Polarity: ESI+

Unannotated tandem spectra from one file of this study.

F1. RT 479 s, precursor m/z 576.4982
<peaks>
> 576.498 [100]
</peaks>

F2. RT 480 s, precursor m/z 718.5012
<peaks>
> 81.070 [3]
> 86.096 [5]
> 95.086 [4]
> 184.073 [62]
> 577.519 [100]
> 578.522 [6]
> 718.510 [70]
</peaks>

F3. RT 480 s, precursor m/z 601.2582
<peaks>
> 601.258 [100]
</peaks>

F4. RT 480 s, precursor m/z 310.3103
<peaks>
> 310.310 [100]
</peaks>

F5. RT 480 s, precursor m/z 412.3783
<peaks>
> 412.378 [100]
</peaks>

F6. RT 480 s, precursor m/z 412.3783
<peaks>
> 110.096 [100]
> 394.369 [15]
</peaks>

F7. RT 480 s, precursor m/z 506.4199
<peaks>
> 502.426 [6]
> 506.420 [100]
</peaks>

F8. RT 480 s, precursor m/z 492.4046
<peaks>
> 81.070 [100]
</peaks>

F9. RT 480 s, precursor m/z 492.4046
<peaks>
> 81.070 [100]
</peaks>

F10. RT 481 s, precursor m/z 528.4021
<peaks>
> 528.402 [100]
</peaks>

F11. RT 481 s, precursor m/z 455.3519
<peaks>
> 455.349 [100]
</peaks>

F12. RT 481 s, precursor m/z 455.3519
<peaks>
> 455.357 [100]
</peaks>

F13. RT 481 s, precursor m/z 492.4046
<peaks>
> 143.107 [100]
</peaks>

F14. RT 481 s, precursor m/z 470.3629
<peaks>
> 125.096 [100]
</peaks>

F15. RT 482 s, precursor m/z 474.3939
<peaks>
> 474.394 [100]
</peaks>

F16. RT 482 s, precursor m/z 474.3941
<peaks>
> 109.101 [100]
</peaks>

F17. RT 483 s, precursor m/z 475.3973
<peaks>
> 475.316 [100]
</peaks>

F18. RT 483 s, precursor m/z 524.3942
<peaks>
> 59.049 [100]
</peaks>

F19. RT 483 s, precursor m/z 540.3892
<peaks>
> 75.044 [100]
> 523.362 [48]
> 540.387 [94]
</peaks>

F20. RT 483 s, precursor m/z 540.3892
<peaks>
> 75.044 [58]
> 540.392 [100]
</peaks>

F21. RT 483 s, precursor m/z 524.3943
<peaks>
> 59.049 [100]
> 524.394 [58]
</peaks>

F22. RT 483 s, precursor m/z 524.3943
<peaks>
> 59.049 [100]
</peaks>

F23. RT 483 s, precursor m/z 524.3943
<peaks>
> 524.374 [100]
</peaks>

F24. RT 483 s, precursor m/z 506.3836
<peaks>
> 159.102 [82]
> 488.410 [100]
</peaks>

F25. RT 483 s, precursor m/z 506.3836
<peaks>
> 506.375 [100]
</peaks>

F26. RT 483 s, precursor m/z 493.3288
<peaks>
> 493.323 [100]
</peaks>

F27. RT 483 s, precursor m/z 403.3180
<peaks>
> 403.318 [100]
</peaks>

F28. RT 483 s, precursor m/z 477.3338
<peaks>
> 381.336 [52]
> 382.340 [12]
> 384.347 [4]
> 403.318 [100]
> 404.321 [30]
> 405.324 [5]
> 477.334 [31]
</peaks>

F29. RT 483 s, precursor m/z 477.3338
<peaks>
> 53.037 [5]
> 477.333 [100]
</peaks>

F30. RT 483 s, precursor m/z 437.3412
<peaks>
> 67.054 [30]
> 69.070 [48]
> 81.070 [65]
> 93.070 [37]
> 95.085 [49]
> 105.070 [34]
> 107.086 [42]
> 109.101 [51]
> 119.086 [33]
> 121.101 [26]
> 133.101 [25]
> 145.101 [25]
> 419.330 [27]
> 437.344 [100]
</peaks>
